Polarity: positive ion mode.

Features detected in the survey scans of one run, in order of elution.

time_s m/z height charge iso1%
923 523.499 3.8e1 - -
923 800.523 2.3e1 - -
923 559.375 1.4e1 - -
923 188.971 1.2e1 - -
923 201.971 9.1e0 - -
923 618.587 6.6e1 - -
923 614.544 4.0e1 - -
923 561.509 3.8e1 - -
923 478.420 1.7e1 - -
923 428.307 1.6e1 - -
923 440.421 1.1e1 - -
924 551.525 5.6e1 - -
924 532.479 5.3e1 - -
924 509.478 2.7e1 - -
924 556.474 1.9e1 - -
924 406.312 1.2e1 - -
924 582.584 6.6e1 - -
924 508.482 6.1e1 - -
924 145.951 5.6e1 - -
924 544.482 3.6e1 - -
924 692.684 3.0e1 - -
924 569.569 2.8e1 - -
924 556.565 2.1e1 - -
925 616.563 6.1e1 - -
925 621.599 4.8e1 - -
925 436.369 1.4e1 - -
925 648.627 5.8e1 1 52
925 662.646 5.2e1 - -
925 525.513 3.6e1 - -
925 595.591 3.4e1 - -
925 146.979 3.1e1 - -
925 466.432 2.6e1 - -
925 696.644 2.3e1 - -
925 513.503 2.0e1 - -
925 101.963 2.0e1 - -
925 730.707 1.9e1 - -
925 663.473 1.3e1 - -
926 114.014 2.3e1 - -
926 514.499 2.0e1 - -
926 495.454 1.6e1 - -
926 741.691 1.3e1 - -
926 636.621 5.6e1 - -
926 142.990 4.0e1 - -
926 482.468 3.7e1 - -
926 527.530 3.0e1 - -
926 677.666 2.0e1 - -
927 553.541 4.7e1 - -
927 511.499 3.7e1 - -
927 708.720 2.3e1 - -
927 226.951 2.3e1 - -
927 601.532 2.2e1 - -
927 452.422 1.5e1 - -
927 182.963 6.2e1 - -
927 537.509 4.7e1 - -
927 383.271 4.5e1 - -
927 600.544 3.1e1 - -
927 642.596 3.0e1 - -
927 963.595 2.5e1 - -
928 661.629 3.2e1 - -
928 515.346 1.7e1 - -
928 634.616 6.7e1 - -
928 555.564 3.6e1 - -
928 623.614 3.4e1 - -
928 518.473 3.2e1 - -
928 533.475 2.6e1 - -
928 741.691 1.3e1 - -
929 508.487 6.0e1 1 47
929 383.276 5.4e1 - -
929 664.660 4.8e1 - -
929 483.473 1.7e1 - -
929 147.948 1.3e1 - -
929 286.914 1.1e1 - -
930 512.510 6.6e1 - -
930 480.447 4.8e1 - -
930 243.883 4.7e1 - -
930 586.531 4.5e1 - -
930 541.547 4.0e1 - -
930 688.673 3.5e1 - -
930 531.367 8.1e0 - -
930 435.312 8.1e0 - -
930 520.472 6.3e1 - -
930 660.636 5.1e1 - -
930 223.990 3.9e1 - -
930 666.684 3.9e1 - -
930 658.620 3.3e1 - -
930 561.525 3.0e1 - -
930 692.696 2.9e1 - -
930 670.617 2.7e1 - -
930 687.643 1.6e1 - -
930 430.443 9.1e0 - -
931 656.599 4.6e1 - -
931 617.576 4.0e1 - -
931 672.641 3.2e1 - -
931 718.669 2.2e1 - -
931 284.911 2.0e1 - -
931 495.469 1.9e1 - -
931 464.428 1.6e1 - -
931 145.955 5.9e1 - -
931 157.084 5.6e1 - -
931 498.489 4.7e1 - -
